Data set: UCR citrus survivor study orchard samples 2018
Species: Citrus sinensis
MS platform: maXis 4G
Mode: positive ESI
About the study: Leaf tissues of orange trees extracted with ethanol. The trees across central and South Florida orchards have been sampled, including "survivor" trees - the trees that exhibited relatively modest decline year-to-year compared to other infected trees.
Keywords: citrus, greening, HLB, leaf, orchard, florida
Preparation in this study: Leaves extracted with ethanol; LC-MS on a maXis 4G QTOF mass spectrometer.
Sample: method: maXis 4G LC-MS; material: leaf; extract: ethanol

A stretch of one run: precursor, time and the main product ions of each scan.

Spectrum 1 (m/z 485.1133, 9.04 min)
# Peak m/z,height
227.077,53
229.086,32
243.099,50
259.103,54
295.141,29
329.992,34
469.366,54
482.343,54
483.359,76
485.111,100

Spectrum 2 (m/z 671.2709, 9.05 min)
# Peak m/z,height
345.240,22
537.212,19
597.250,18
625.228,100
626.229,42
627.275,25
628.286,21
636.295,25
669.437,17
671.269,22

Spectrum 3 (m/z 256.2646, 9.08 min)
# Peak m/z,height
189.054,22
191.990,13
201.053,20
205.051,40
217.050,24
227.071,40
229.051,68
243.068,21
244.078,18
256.265,100

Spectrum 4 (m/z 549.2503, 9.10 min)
# Peak m/z,height
391.193,5
405.205,6
406.214,4
419.223,4
421.239,11
461.192,6
493.264,4
521.257,20
522.261,13
549.252,100

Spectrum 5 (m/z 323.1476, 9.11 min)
# Peak m/z,height
170.039,8
203.193,8
209.071,10
225.094,8
239.072,14
241.051,11
263.127,7
281.082,55
282.085,9
323.147,100

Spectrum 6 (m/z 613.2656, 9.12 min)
# Peak m/z,height
235.125,16
436.222,15
497.218,18
569.287,21
570.243,22
571.255,66
572.275,21
610.273,40
611.272,21
613.266,100

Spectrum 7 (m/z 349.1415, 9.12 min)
# Peak m/z,height
85.064,10
93.069,10
106.070,8
149.010,7
227.909,10
237.124,7
285.084,7
329.133,7
341.199,7
349.145,100

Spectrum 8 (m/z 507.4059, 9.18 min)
# Peak m/z,height
251.070,44
265.095,36
267.095,25
281.080,58
485.291,17
504.326,76
504.827,100
505.323,58
505.750,18
507.407,27

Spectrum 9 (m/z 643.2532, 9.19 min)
# Peak m/z,height
229.091,15
292.199,10
524.227,17
525.227,45
530.162,16
553.226,100
554.224,76
621.274,13
626.459,14
643.251,75

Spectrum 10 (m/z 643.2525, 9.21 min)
# Peak m/z,height
81.069,6
525.233,15
526.230,10
553.219,100
554.223,25
555.224,9
580.289,9
598.207,10
640.281,8
643.254,52

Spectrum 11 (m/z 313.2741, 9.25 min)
# Peak m/z,height
215.066,20
225.029,27
251.117,100
257.085,31
257.251,38
265.021,23
271.094,31
281.047,21
283.030,22
299.062,47

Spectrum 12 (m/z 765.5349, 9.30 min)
# Peak m/z,height
135.121,1
228.063,1
272.216,1
293.099,1
441.334,1
447.133,1
761.586,2
762.385,1
762.500,2
765.535,100

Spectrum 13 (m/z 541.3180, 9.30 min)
# Peak m/z,height
209.079,15
223.098,9
259.097,6
265.141,13
281.082,37
299.098,7
373.129,12
374.137,9
539.289,6
541.318,100

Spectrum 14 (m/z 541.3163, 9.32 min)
# Peak m/z,height
210.086,18
223.094,12
259.096,12
281.078,35
282.083,6
309.131,13
321.129,7
373.129,21
374.127,6
541.319,100

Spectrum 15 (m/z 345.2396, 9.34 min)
# Peak m/z,height
81.030,20
124.122,9
125.056,28
144.096,12
163.154,11
243.173,33
252.083,14
265.231,14
343.237,11
345.243,100

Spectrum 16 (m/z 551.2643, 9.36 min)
# Peak m/z,height
421.246,6
435.222,6
445.205,6
449.230,5
463.210,5
495.270,5
533.254,32
534.256,14
549.386,5
551.263,100

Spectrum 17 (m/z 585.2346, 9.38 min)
# Peak m/z,height
354.184,5
425.197,7
425.235,5
453.229,16
481.227,13
482.228,6
498.223,23
499.229,6
525.217,10
585.233,100

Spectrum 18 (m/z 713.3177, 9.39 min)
# Peak m/z,height
323.101,16
459.209,18
515.372,16
544.214,29
589.231,16
645.271,18
663.287,61
664.281,19
695.306,20
713.319,100

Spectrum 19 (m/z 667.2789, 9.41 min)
# Peak m/z,height
491.130,13
522.135,13
547.119,24
592.153,49
594.161,16
636.303,13
652.174,100
653.180,37
654.172,24
667.280,39

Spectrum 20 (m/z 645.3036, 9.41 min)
# Peak m/z,height
131.070,11
398.727,10
446.108,10
475.215,11
490.257,11
530.293,10
532.186,12
537.244,10
643.267,14
645.303,100

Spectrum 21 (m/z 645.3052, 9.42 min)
# Peak m/z,height
137.057,9
181.086,15
317.181,15
337.207,15
413.093,10
513.398,11
513.757,10
627.289,17
643.295,21
645.304,100

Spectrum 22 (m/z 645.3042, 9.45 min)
# Peak m/z,height
123.079,10
253.111,11
337.205,19
398.102,13
485.206,13
542.136,11
559.142,15
591.287,11
643.280,19
645.306,100

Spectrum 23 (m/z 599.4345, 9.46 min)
# Peak m/z,height
319.195,46
320.201,6
337.205,100
338.208,22
355.218,6
597.330,5

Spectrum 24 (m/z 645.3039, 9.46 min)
# Peak m/z,height
337.206,10
398.099,15
490.221,8
514.156,8
516.145,10
542.137,10
591.291,13
642.360,8
643.296,10
645.305,100

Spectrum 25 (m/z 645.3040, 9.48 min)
# Peak m/z,height
398.098,7
411.069,6
457.077,7
514.142,11
542.143,13
543.135,8
559.142,10
586.128,6
591.277,6
645.305,100

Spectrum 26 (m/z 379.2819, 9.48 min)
# Peak m/z,height
131.001,5
145.063,5
209.080,4
257.081,8
312.106,5
313.141,15
325.141,4
337.200,10
369.166,5
379.280,100

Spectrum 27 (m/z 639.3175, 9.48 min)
# Peak m/z,height
379.287,44
380.286,13
401.126,19
465.230,17
477.228,14
566.286,27
577.287,17
578.289,13
637.305,100
639.314,62

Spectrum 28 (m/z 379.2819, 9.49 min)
# Peak m/z,height
119.088,16
203.035,15
257.079,15
271.099,20
313.147,94
314.143,21
336.118,19
349.260,17
371.110,16
379.280,100

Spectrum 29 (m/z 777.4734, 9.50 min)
# Peak m/z,height
483.374,4
499.259,14
500.292,4
519.296,9
520.289,6
622.272,7
623.290,5
745.222,4
775.529,3
777.473,100

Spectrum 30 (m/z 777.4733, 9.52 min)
# Peak m/z,height
135.082,5
339.223,5
423.241,4
445.156,4
499.248,11
519.288,14
520.298,7
587.178,4
623.280,5
777.475,100
